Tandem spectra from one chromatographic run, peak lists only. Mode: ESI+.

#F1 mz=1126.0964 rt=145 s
205.099=100, 188.072=50, 189.076=29, 923.004=28, 922.025=19, 189.120=18, 206.098=17, 782.677=15, 706.208=13, 777.918=13, 187.998=13, 227.077=13, 803.141=13, 922.002=13, 136.069=12, 357.205=12, 519.013=12, 475.172=12, 251.125=11, 190.072=11, 448.062=11, 714.468=11, 539.219=10, 704.255=10, 146.059=10, 208.094=10, 411.237=10, 499.211=10, 515.116=10, 833.306=10, 924.040=10, 563.192=9, 206.132=9, 207.103=9, 703.185=9, 515.188=9

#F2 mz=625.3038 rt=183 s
247.111=100, 411.257=91, 415.218=91, 385.243=75, 437.200=44, 244.129=44, 284.127=43, 623.270=39, 625.302=35, 169.131=34, 318.166=30, 185.163=30, 622.303=29, 245.118=28, 416.217=28, 529.298=27, 314.217=27, 229.153=26, 200.103=26, 312.189=26, 343.194=25, 618.307=25, 367.222=24, 528.300=24, 281.177=24, 317.137=24, 156.142=23, 314.172=23, 497.246=22, 248.112=22, 500.224=22, 439.214=21, 507.270=21, 383.261=21, 427.220=21, 371.149=20

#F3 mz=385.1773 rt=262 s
385.177=100, 367.162=23, 311.096=17, 255.115=17, 232.195=14, 191.052=13, 113.078=13, 132.053=12, 149.068=12, 296.134=12, 289.123=12, 210.136=12, 273.135=12, 186.067=11, 297.141=11, 201.131=11, 239.057=11, 47.916=11, 216.111=11, 149.013=10, 339.670=10, 110.059=10, 226.101=10, 216.058=10, 324.163=10, 139.084=10, 154.118=9, 257.108=9, 207.032=9, 225.155=9, 250.115=9, 86.097=9, 127.088=9, 153.063=9, 245.140=9, 138.092=8

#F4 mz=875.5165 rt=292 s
473.276=100, 344.182=74, 474.276=48, 763.941=27, 583.323=24, 764.432=24, 475.278=24, 245.113=23, 572.349=22, 653.378=21, 472.272=20, 653.359=19, 810.283=19, 692.246=19, 601.414=18, 747.455=18, 360.194=18, 835.970=18, 628.331=17, 272.170=16, 230.121=16, 228.133=16, 580.821=16, 125.108=15, 642.366=15, 691.943=15, 708.079=15, 331.161=15, 263.135=15, 800.264=15, 810.221=15, 685.167=15, 826.273=15, 186.124=14, 247.128=14, 657.208=14

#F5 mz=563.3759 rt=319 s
563.375=100, 86.099=17, 243.014=16, 227.080=15, 91.051=15, 153.051=15, 392.803=14, 470.731=14, 259.021=13, 378.960=13, 351.073=13, 395.175=13, 184.981=13, 308.064=13, 226.086=12, 441.129=12, 242.190=12, 397.351=12, 503.233=12, 553.436=12, 402.017=12, 434.221=12, 513.299=12, 527.607=12, 216.113=12, 374.204=12, 102.053=11, 356.687=11, 383.988=11, 229.118=11, 353.129=11, 342.919=10, 204.014=10, 266.925=10, 274.003=10, 296.981=10

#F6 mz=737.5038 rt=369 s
737.499=100, 224.142=25, 437.190=21, 563.584=15, 302.006=14, 649.957=13, 237.018=13, 262.125=13, 437.246=13, 316.039=13, 159.005=12, 232.107=12, 344.187=12, 569.309=12, 89.916=12, 735.816=12, 359.142=11, 592.260=11, 310.715=11, 523.952=11, 379.940=11, 729.467=11, 519.855=11, 649.187=11, 376.185=10, 510.744=10, 169.032=10, 413.231=10, 176.051=10, 230.115=10, 432.206=10, 543.877=10, 198.971=10, 438.199=10, 474.773=10, 507.018=10

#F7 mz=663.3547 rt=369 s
663.352=100, 437.190=38, 438.187=16, 489.482=16, 360.179=14, 129.102=13, 311.069=13, 535.196=12, 280.141=11, 83.951=11, 209.968=11, 454.171=11, 630.057=11, 497.138=10, 114.010=10, 354.011=10, 442.980=10, 509.308=10, 365.097=10, 438.686=10, 439.200=10, 492.217=10, 131.006=9, 342.213=9, 571.046=9, 436.108=9, 464.036=9, 433.041=9, 437.841=9, 118.144=9, 453.163=9, 500.966=8, 571.155=8, 206.075=8, 353.936=8, 421.132=8

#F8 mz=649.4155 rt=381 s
649.412=100, 503.239=10, 266.890=10, 273.296=10, 530.937=9, 603.401=9, 498.989=9, 536.996=9, 226.084=8, 230.140=8, 148.986=8, 346.052=8, 403.466=8, 399.181=8, 135.000=8, 132.103=8, 437.188=8, 329.994=7, 178.051=7, 572.829=7, 359.169=7, 364.258=7, 465.880=7, 512.215=7, 390.180=7, 515.239=6, 427.027=6, 386.940=6, 416.892=6, 363.924=6, 466.257=6, 290.094=5, 342.946=5, 449.941=5, 497.551=5, 461.104=5

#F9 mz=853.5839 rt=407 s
853.583=100, 851.009=11, 252.794=10, 526.178=10, 650.620=10, 151.026=10, 235.139=10, 289.112=10, 596.213=10, 807.981=10, 268.027=9, 447.153=9, 563.031=9, 117.089=9, 466.213=8, 578.901=8, 849.687=8, 272.849=8, 713.070=8, 849.627=8, 842.621=8, 175.134=7, 190.917=7, 783.504=7, 405.876=7, 751.509=7, 475.227=7, 391.185=7, 672.854=7, 673.509=7, 712.943=7, 747.922=7, 685.042=6, 815.133=6, 816.996=6, 527.917=6

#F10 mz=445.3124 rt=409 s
445.318=100, 264.017=18, 299.262=17, 149.024=15, 206.160=15, 253.946=15, 372.138=15, 399.237=15, 153.942=14, 91.026=14, 221.992=14, 433.107=14, 318.922=13, 182.930=13, 169.133=12, 128.063=11, 232.968=11, 193.035=11, 341.199=11, 361.024=10, 215.153=10, 301.709=9, 310.214=9, 420.178=9, 107.964=9, 304.269=9, 308.972=9, 355.033=8, 327.165=8, 267.006=8, 129.952=7, 274.965=7, 206.803=7, 135.007=7, 429.408=6

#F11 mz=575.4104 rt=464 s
575.415=100, 305.179=15, 327.280=14, 135.000=12, 131.004=11, 287.165=11, 388.122=11, 509.223=11, 484.963=11, 225.943=11, 253.016=11, 265.165=11, 330.146=10, 396.259=10, 360.931=10, 168.000=10, 573.356=10, 572.948=9, 307.263=9, 311.746=9, 445.239=8, 282.088=8, 513.151=8, 349.849=8, 312.948=7, 427.073=7, 475.020=7, 531.322=6, 449.023=6, 326.001=6, 514.832=5, 527.288=5

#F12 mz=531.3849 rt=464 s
531.386=100, 149.015=13, 262.823=11, 305.200=11, 417.201=10, 229.146=10, 131.004=10, 471.228=10, 140.897=10, 330.789=10, 293.162=9, 339.080=9, 260.919=9, 487.361=9, 509.273=9, 340.022=9, 458.103=9, 158.922=8, 259.152=8, 301.002=8, 302.141=8, 259.969=8, 416.008=8, 163.145=8, 319.221=8, 254.936=8, 288.933=7, 529.340=7, 414.040=7, 497.365=7, 364.087=7, 528.320=7, 450.312=6, 471.332=6, 501.795=5, 404.888=5

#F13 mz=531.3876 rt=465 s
531.388=100, 289.867=14, 498.034=13, 458.797=13, 250.977=12, 244.084=11, 322.072=11, 399.232=11, 191.041=10, 226.015=10, 240.945=10, 343.218=10, 208.867=9, 366.165=9, 107.084=9, 336.034=9, 484.972=9, 165.088=9, 118.997=8, 290.185=8, 321.249=8, 437.180=8, 322.001=7, 305.165=7, 140.129=7, 195.135=7, 361.082=7, 234.077=6, 420.839=6, 266.929=6, 284.930=6, 345.690=6, 413.138=6, 505.180=6, 134.998=4, 383.300=4

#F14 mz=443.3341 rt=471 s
443.334=100, 102.092=11, 202.102=9, 97.065=8, 331.975=8, 90.977=8, 213.015=7, 96.098=7, 260.915=7, 227.133=7, 149.012=7, 289.958=6, 322.225=6, 146.095=6, 340.324=6, 283.267=6, 317.210=6, 210.966=5, 121.107=5, 358.216=5, 195.118=5, 185.119=5, 194.998=5, 269.301=5, 314.937=5, 441.435=5, 192.064=4, 241.291=4, 369.138=4, 341.191=3

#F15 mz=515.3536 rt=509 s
515.354=100, 268.158=15, 363.171=14, 419.234=14, 184.886=14, 161.042=13, 469.340=12, 477.284=12, 213.100=12, 130.088=11, 284.098=11, 284.296=11, 256.266=11, 257.255=11, 80.961=10, 419.306=10, 294.802=9, 283.264=9, 475.297=9, 477.210=8, 258.267=8, 307.106=7, 513.520=7

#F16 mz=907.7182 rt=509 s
465.355=100, 466.359=21, 465.423=9, 467.355=9, 519.264=8, 197.047=7, 577.510=7, 275.780=7, 335.007=6, 465.430=6, 258.279=6, 669.399=6, 410.769=6, 378.388=6, 280.837=6, 503.216=6, 764.503=6, 538.374=6, 313.278=5, 376.978=5, 434.984=5, 549.119=5, 607.387=5, 315.135=5, 466.506=5, 575.525=5, 468.367=5, 468.435=5, 577.195=5, 563.853=5, 775.485=5, 134.907=5, 431.001=5, 466.201=5, 356.075=5, 593.126=5

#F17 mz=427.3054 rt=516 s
427.301=100, 425.287=34, 80.947=17, 101.068=15, 158.017=14, 327.298=13, 359.218=13, 416.243=13, 233.102=12, 202.108=11, 123.073=11, 280.195=11, 250.175=11, 357.138=11, 194.020=11, 95.086=10, 254.872=9, 369.310=9, 283.107=8, 140.961=6, 164.938=5

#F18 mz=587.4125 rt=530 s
587.413=100, 115.089=14, 149.017=13, 315.276=12, 404.744=12, 155.143=12, 368.359=11, 162.050=11, 476.351=11, 538.623=11, 80.954=11, 585.370=11, 197.097=10, 151.036=10, 341.985=10, 149.136=10, 563.711=9, 139.044=9, 389.246=9, 474.236=9, 584.569=9, 288.055=9, 527.968=9, 229.139=8, 253.250=8, 424.861=8, 403.741=8, 455.337=8, 310.312=8, 499.459=8, 145.050=8, 585.439=8, 470.266=7, 441.329=7, 475.358=6

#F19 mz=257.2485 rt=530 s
175.065=100, 147.069=39, 146.059=36, 186.061=26, 188.068=26, 104.049=14, 117.055=13, 161.042=13, 171.065=12, 176.066=12, 174.049=12, 126.079=11, 132.032=10, 158.056=10, 118.068=9, 110.117=9, 202.085=9, 93.055=9, 201.077=8, 130.068=8, 162.065=8, 200.064=7, 172.075=7, 188.199=6, 242.082=6, 186.008=6, 201.783=6

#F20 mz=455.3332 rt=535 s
455.332=100, 371.145=9, 422.728=8, 260.116=8, 453.301=7, 328.875=7, 199.099=6, 406.774=6, 212.146=6, 184.895=6, 262.191=6, 340.017=5, 372.959=5, 285.272=5, 294.777=5, 443.939=5, 438.402=5, 453.235=5, 284.262=5, 450.370=5, 279.097=5, 212.998=5, 300.953=5, 300.794=4, 409.368=4, 211.917=4, 366.145=3, 413.242=3

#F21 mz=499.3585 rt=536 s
499.359=100, 122.067=17, 426.107=16, 113.074=15, 217.158=15, 146.057=14, 359.217=14, 299.149=13, 128.955=13, 410.173=13, 182.892=12, 384.183=12, 459.279=11, 496.313=11, 310.179=11, 497.317=11, 302.825=10, 332.969=10, 284.265=9, 363.779=9, 270.889=8, 242.846=8, 193.856=8, 283.863=8, 427.240=8, 386.200=7, 463.351=7, 286.815=7, 497.359=6, 352.830=5

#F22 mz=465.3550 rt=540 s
465.351=100, 309.867=12, 201.167=11, 111.010=9, 147.116=8, 354.239=8, 212.114=7, 269.151=7, 385.373=7, 353.235=6, 386.783=6, 184.892=6, 405.220=6, 284.819=6, 324.216=6, 162.901=5, 375.274=5, 354.164=5, 286.246=5, 463.329=5, 266.997=5, 462.953=5, 157.155=4, 349.258=4, 349.972=4, 420.145=4, 146.909=4, 353.435=4

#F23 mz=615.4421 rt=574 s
615.444=100, 145.090=11, 157.120=8, 273.135=8, 261.162=7, 312.304=7, 423.333=7, 140.070=7, 573.365=7, 199.094=7, 353.864=6, 469.356=6, 184.884=6, 456.304=6, 583.290=6, 613.525=6, 613.599=6, 188.999=6, 612.370=6, 611.872=6, 311.293=5, 585.818=5, 281.100=5, 338.256=5, 383.085=5, 242.283=5, 446.715=5, 572.861=5, 83.057=5, 246.107=5, 427.305=5, 503.344=5, 545.184=5, 612.411=4, 209.021=4, 359.202=4

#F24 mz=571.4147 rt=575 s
571.417=100, 541.981=12, 547.242=11, 87.042=10, 400.284=10, 284.027=10, 476.003=9, 569.317=9, 140.079=8, 386.200=8, 403.355=8, 283.267=8, 289.156=8, 568.538=8, 157.135=8, 208.143=8, 176.066=7, 312.327=7, 508.491=7, 260.167=7, 239.085=7, 243.116=7, 569.398=7, 195.098=6, 418.150=6, 213.053=6, 568.606=6, 300.801=6, 474.287=5, 122.067=5, 242.855=5, 299.258=5, 344.231=5, 344.814=5, 569.434=5, 414.787=5

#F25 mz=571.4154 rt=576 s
571.416=100, 569.556=10, 312.325=10, 284.261=9, 284.298=9, 529.375=8, 155.101=8, 543.866=7, 569.759=7, 460.884=7, 199.209=7, 396.935=7, 541.727=6, 569.319=6, 383.279=6, 133.085=6, 271.809=6, 390.933=6, 518.559=6, 85.104=6, 242.846=6, 395.925=5, 445.271=5, 538.673=5, 184.882=5, 199.850=5, 345.227=5, 373.758=5, 568.549=5, 343.770=5, 568.227=5, 311.300=5, 321.155=5, 560.581=5, 567.317=5, 151.111=5

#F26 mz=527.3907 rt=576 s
527.392=100, 191.899=7, 190.900=6, 374.723=6, 109.112=6, 185.880=6, 243.119=6, 397.981=5, 429.960=5, 478.322=5, 514.164=5, 525.417=5, 244.121=5, 143.017=5, 244.053=5, 519.881=4, 364.052=4, 382.330=4, 442.323=4, 510.326=4, 228.168=4, 385.216=4, 431.016=4, 283.170=4, 248.157=4, 361.262=4, 242.837=4, 310.035=4, 481.941=3, 177.115=3, 371.371=3, 419.240=3

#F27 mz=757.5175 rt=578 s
184.075=100, 757.508=71, 186.127=28, 117.092=23, 195.003=22, 233.174=18, 755.461=17, 579.485=15, 244.165=14, 599.271=14, 215.142=14, 515.364=13, 175.135=13, 478.231=13, 185.076=12, 245.178=12, 256.165=12, 285.238=12, 384.731=12, 349.748=12, 424.737=11, 429.276=11, 524.470=11, 629.014=11, 291.216=11, 380.746=10, 644.550=10, 299.255=10, 619.537=10, 261.162=10, 617.550=10, 621.419=10, 493.382=9, 641.424=9, 535.439=9

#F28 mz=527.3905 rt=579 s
527.389=100, 184.884=20, 524.461=16, 242.283=15, 174.924=14, 481.253=14, 204.056=14, 228.201=13, 465.544=12, 193.035=12, 524.334=11, 360.258=11, 319.182=11, 515.175=11, 133.087=10, 411.765=10, 525.297=10, 522.083=10, 312.301=9, 172.135=9, 439.310=8, 458.243=8, 190.920=8, 324.803=8, 471.374=8, 525.418=8, 243.122=8, 427.931=8, 510.345=8, 404.288=8, 515.355=8, 391.025=8, 375.906=7, 503.207=7, 509.353=7, 283.271=7

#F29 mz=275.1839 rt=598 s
175.062=100, 147.069=44, 146.058=37, 188.077=26, 176.069=15, 159.045=14, 117.072=13, 202.088=13, 178.076=12, 108.041=12, 175.086=11, 189.077=11, 191.084=11, 130.065=10, 105.033=9, 262.797=9, 97.067=9, 123.093=8, 148.072=8, 115.051=8, 179.105=7, 193.143=7, 217.097=7, 174.102=6

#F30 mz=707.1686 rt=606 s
707.168=100, 607.401=48, 563.505=36, 347.233=31, 537.478=28, 663.453=28, 299.067=28, 551.334=21, 158.022=20, 538.483=20, 430.081=19, 225.042=19, 240.261=19, 564.514=19, 495.264=18, 211.001=18, 260.162=18, 609.418=18, 359.024=17, 372.177=17, 73.046=17, 139.044=17, 356.075=17, 566.536=17, 158.968=17, 329.972=17, 608.387=17, 150.097=16, 363.359=16, 281.047=16, 537.388=16, 358.081=15, 562.481=15, 704.467=15, 289.194=15, 266.251=15

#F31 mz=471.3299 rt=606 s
469.387=100, 471.332=47, 308.704=20, 468.876=20, 204.119=17, 283.890=14, 431.331=14, 469.508=14, 176.072=13, 468.996=13, 357.254=13, 135.002=12, 188.031=12, 327.871=12, 153.144=11, 284.262=11, 343.141=11, 297.292=11, 373.186=11, 431.376=11, 140.954=11, 469.465=11, 349.281=10, 340.939=10, 349.177=10, 256.271=10, 371.104=9, 204.082=9, 262.868=9, 191.913=9, 326.339=9, 332.973=7, 292.815=6, 466.721=6, 222.280=5

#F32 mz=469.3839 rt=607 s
469.388=100, 263.872=13, 121.101=12, 109.102=11, 430.307=11, 176.077=11, 241.060=11, 100.119=11, 273.247=10, 467.443=10, 226.951=10, 107.084=10, 214.801=10, 427.302=10, 214.146=9, 298.321=8, 336.794=8, 341.227=8, 433.062=8, 428.306=8, 451.338=8, 244.927=7, 297.168=7, 399.328=7, 295.160=7, 413.090=6, 467.546=6

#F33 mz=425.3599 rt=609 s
425.359=100, 91.053=16, 324.333=16, 232.128=14, 95.084=14, 195.195=13, 123.115=13, 229.100=12, 184.891=12, 300.257=12, 163.104=11, 304.058=10, 93.071=10, 140.961=10, 149.134=10, 204.056=10, 217.190=9, 371.188=9, 185.894=8, 188.147=8, 330.319=8, 423.370=6, 365.347=6

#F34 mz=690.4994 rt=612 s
549.488=100, 551.504=94, 550.492=47, 190.903=43, 552.505=29, 553.499=26, 203.135=18, 115.078=17, 137.143=17, 170.893=17, 120.965=17, 416.269=17, 671.170=17, 311.255=17, 549.912=17, 235.152=17, 97.103=17, 190.928=16, 177.129=15, 548.253=15, 549.561=14, 549.851=14, 233.173=13, 239.239=13, 235.173=13, 264.182=13, 351.741=13, 436.755=13, 456.097=13, 66.960=13, 335.881=13, 468.694=12, 550.436=12, 578.003=12, 659.546=12, 521.693=12

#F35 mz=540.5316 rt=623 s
497.278=100, 282.282=27, 499.274=25, 441.218=22, 284.299=21, 256.265=21, 498.283=18, 500.283=17, 312.301=16, 184.886=16, 540.536=14, 283.276=13, 175.032=12, 262.801=11, 102.108=10, 302.300=10, 139.816=10, 448.685=10, 537.471=10, 162.055=9, 231.094=9, 286.172=9, 299.300=9, 242.277=9, 389.180=9, 340.315=9, 373.159=9, 515.342=9, 281.291=9, 257.264=9, 371.157=9, 529.102=9, 257.226=9, 318.844=9, 538.406=9, 176.061=8

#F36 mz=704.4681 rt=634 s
704.471=100, 563.502=60, 115.074=43, 215.165=41, 157.120=35, 663.453=30, 218.009=30, 157.101=29, 240.846=28, 287.182=28, 207.183=28, 99.081=25, 269.863=24, 233.172=23, 235.158=23, 206.144=23, 293.704=22, 312.740=22, 430.299=22, 165.116=22, 175.130=22, 294.201=22, 545.361=22, 565.514=22, 282.819=21, 487.338=21, 675.435=21, 701.408=21, 312.178=21, 337.898=21, 243.948=21, 248.906=21, 515.346=21, 539.394=20, 647.385=20, 700.467=20

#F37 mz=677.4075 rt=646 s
677.407=100, 675.457=29, 482.524=15, 175.045=15, 675.423=15, 617.625=13, 82.946=13, 95.093=13, 109.097=13, 652.437=13, 213.053=13, 284.842=13, 194.022=12, 90.975=12, 232.934=12, 167.930=12, 417.237=12, 271.305=11, 137.133=11, 175.956=11, 439.248=11, 258.270=11, 632.407=11, 640.222=11, 271.161=11, 216.944=10, 300.150=10, 176.027=10, 566.003=10, 149.139=10, 215.051=10, 260.164=10, 287.189=10, 176.061=10, 200.148=10, 312.023=10

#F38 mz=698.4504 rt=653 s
186.127=100, 698.450=97, 233.184=89, 364.236=82, 90.985=80, 359.207=79, 166.089=77, 632.441=76, 694.480=76, 165.920=72, 599.506=72, 611.933=72, 87.042=71, 259.921=71, 565.601=71, 106.965=70, 215.155=69, 434.873=69, 261.175=68, 386.288=68, 566.562=68, 417.262=67, 487.823=67, 463.297=66, 177.118=64, 535.110=64, 237.947=63, 101.094=61, 458.862=61, 653.928=61, 212.900=59, 695.967=59, 255.149=57, 258.162=57, 559.393=57, 203.127=56

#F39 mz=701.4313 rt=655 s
701.431=100, 698.445=7, 200.121=6, 203.133=6, 669.483=4, 175.130=4, 286.180=4, 225.997=4, 157.124=4, 576.743=3, 313.190=3, 698.946=3, 599.916=3, 140.068=3, 206.899=3, 356.718=3, 226.952=3, 389.231=3, 665.426=3, 139.075=3, 264.981=3, 387.242=3, 493.852=3, 197.114=3, 646.411=3, 287.193=3, 391.242=3, 99.079=3, 453.296=3, 644.391=3, 661.458=3, 561.139=3, 699.442=3, 647.943=3, 273.205=3

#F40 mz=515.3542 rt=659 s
515.354=100, 256.262=39, 102.094=33, 283.266=33, 513.415=30, 470.297=22, 512.511=21, 257.262=19, 185.892=19, 289.789=17, 124.092=17, 356.804=16, 382.328=16, 284.266=16, 223.084=15, 327.202=15, 350.776=15, 471.289=15, 97.105=15, 471.300=14, 80.946=14, 163.052=14, 193.047=14, 218.132=14, 135.095=14, 210.912=14, 157.091=13, 218.915=13, 340.778=13, 470.358=13, 379.140=13, 467.340=13, 352.805=13, 458.312=13, 252.884=12, 281.191=12

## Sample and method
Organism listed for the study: Homo sapiens
Instrument: maXis
Preparation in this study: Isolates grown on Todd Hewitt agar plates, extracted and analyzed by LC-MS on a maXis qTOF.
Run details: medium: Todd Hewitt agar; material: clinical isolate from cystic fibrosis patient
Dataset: CF Strains Todd Hewitt Agar
